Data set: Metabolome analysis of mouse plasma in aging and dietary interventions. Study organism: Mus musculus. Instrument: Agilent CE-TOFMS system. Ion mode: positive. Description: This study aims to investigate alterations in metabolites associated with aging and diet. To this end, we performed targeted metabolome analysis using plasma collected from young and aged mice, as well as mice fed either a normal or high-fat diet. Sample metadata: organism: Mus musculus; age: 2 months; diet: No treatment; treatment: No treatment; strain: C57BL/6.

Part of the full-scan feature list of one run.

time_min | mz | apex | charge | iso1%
33.28 | 66.945 | 3.3e3 | - | -
33.29 | 311.254 | 4.4e3 | - | -
33.31 | 65.701 | 1.5e4 | - | -
33.31 | 67.247 | 2.8e3 | - | -
33.31 | 87.081 | 2.5e3 | - | -
33.35 | 487.358 | 3.4e3 | - | -
33.42 | 66.493 | 5.0e3 | - | -
33.45 | 162.990 | 3.6e3 | - | -
33.48 | 66.159 | 1.2e4 | - | -
33.48 | 66.813 | 3.6e3 | - | -
33.50 | 97.211 | 2.5e3 | - | -
33.51 | 66.615 | 4.4e3 | - | -
33.51 | 68.017 | 4.0e3 | - | -
33.52 | 83.149 | 2.8e3 | - | -
33.54 | 67.025 | 3.2e3 | - | -
33.55 | 64.979 | 2.6e3 | - | -
33.56 | 162.995 | 4.2e3 | - | -
33.57 | 116.996 | 5.6e3 | - | -
33.57 | 67.181 | 3.1e3 | - | -
33.58 | 66.314 | 6.5e3 | - | -
33.58 | 68.021 | 3.9e3 | - | -
33.59 | 66.794 | 3.6e3 | - | -
33.61 | 87.080 | 2.6e3 | - | -
33.62 | 97.216 | 2.5e3 | - | -
33.65 | 162.990 | 3.8e3 | - | -
33.66 | 116.996 | 5.3e3 | - | -
33.66 | 297.245 | 2.7e3 | - | -
33.68 | 66.888 | 3.3e3 | - | -
33.70 | 311.254 | 4.2e3 | - | -
33.70 | 66.709 | 3.8e3 | - | -
33.72 | 66.389 | 6.2e3 | - | -
33.74 | 182.038 | 2.6e3 | - | -
33.75 | 134.997 | 4.9e3 | - | -
33.76 | 68.067 | 2.7e3 | - | -
33.78 | 65.921 | 9.6e3 | - | -
33.79 | 66.277 | 7.1e3 | - | -
33.79 | 183.210 | 2.5e3 | - | -
33.80 | 64.980 | 2.5e3 | - | -
33.81 | 65.949 | 9.1e3 | - | -
33.82 | 51.106 | 2.6e3 | - | -
33.84 | 65.883 | 9.9e3 | - | -
33.87 | 66.181 | 1.2e4 | - | -
33.87 | 117.010 | 2.9e3 | - | -
33.87 | 165.013 | 2.5e3 | - | -
33.88 | 66.775 | 4.0e3 | - | -
33.88 | 66.836 | 3.6e3 | - | -
33.89 | 66.230 | 7.8e3 | - | -
33.90 | 311.260 | 3.9e3 | - | -
33.90 | 182.038 | 2.8e3 | - | -
33.92 | 135.022 | 2.6e3 | - | -
33.94 | 68.020 | 3.9e3 | - | -
34.00 | 66.295 | 7.0e3 | - | -
34.00 | 135.002 | 6.6e3 | - | -
34.01 | 66.964 | 3.3e3 | - | -
34.01 | 84.962 | 3.3e3 | - | -
34.02 | 116.986 | 5.0e3 | - | -
34.05 | 65.897 | 1.0e4 | - | -
34.05 | 183.216 | 2.5e3 | - | -
34.06 | 65.996 | 8.7e3 | - | -
34.07 | 182.033 | 3.6e3 | - | -
34.07 | 87.081 | 2.5e3 | - | -
34.08 | 83.149 | 2.8e3 | - | -
34.09 | 425.213 | 6.4e3 | - | -
34.09 | 457.353 | 2.9e3 | - | -
34.15 | 65.902 | 9.6e3 | - | -
34.16 | 66.160 | 1.3e4 | - | -
34.17 | 117.010 | 2.8e3 | - | -
34.18 | 66.926 | 3.2e3 | - | -
34.19 | 66.385 | 6.0e3 | - | -
34.19 | 66.869 | 3.4e3 | - | -
34.19 | 297.238 | 2.5e3 | - | -
34.21 | 67.228 | 2.8e3 | - | -
34.22 | 311.254 | 4.8e3 | - | -
34.24 | 66.954 | 3.1e3 | - | -
34.25 | 116.996 | 6.7e3 | - | -
34.27 | 66.455 | 5.4e3 | - | -
34.28 | 457.353 | 2.8e3 | - | -
34.28 | 83.149 | 2.8e3 | - | -
34.29 | 164.984 | 2.4e3 | - | -
34.30 | 66.742 | 4.0e3 | - | -
34.31 | 116.986 | 4.6e3 | - | -
34.36 | 67.030 | 3.1e3 | - | -
34.41 | 66.818 | 3.6e3 | - | -
34.44 | 66.973 | 3.0e3 | - | -
34.44 | 87.080 | 2.6e3 | - | -
34.45 | 66.272 | 7.2e3 | - | -
34.45 | 134.997 | 6.9e3 | - | -
34.45 | 162.990 | 4.9e3 | - | -
34.45 | 385.291 | 2.6e3 | - | -
34.46 | 66.352 | 6.3e3 | - | -
34.46 | 116.996 | 5.5e3 | - | -
34.46 | 297.245 | 2.5e3 | - | -
34.48 | 149.007 | 2.4e4 | - | -
34.51 | 66.950 | 3.1e3 | - | -
34.52 | 66.390 | 5.8e3 | - | -
34.52 | 66.662 | 4.2e3 | - | -
34.54 | 66.258 | 7.4e3 | - | -
34.57 | 66.634 | 4.5e3 | - | -
34.59 | 385.291 | 2.5e3 | - | -
34.60 | 134.997 | 6.5e3 | - | -
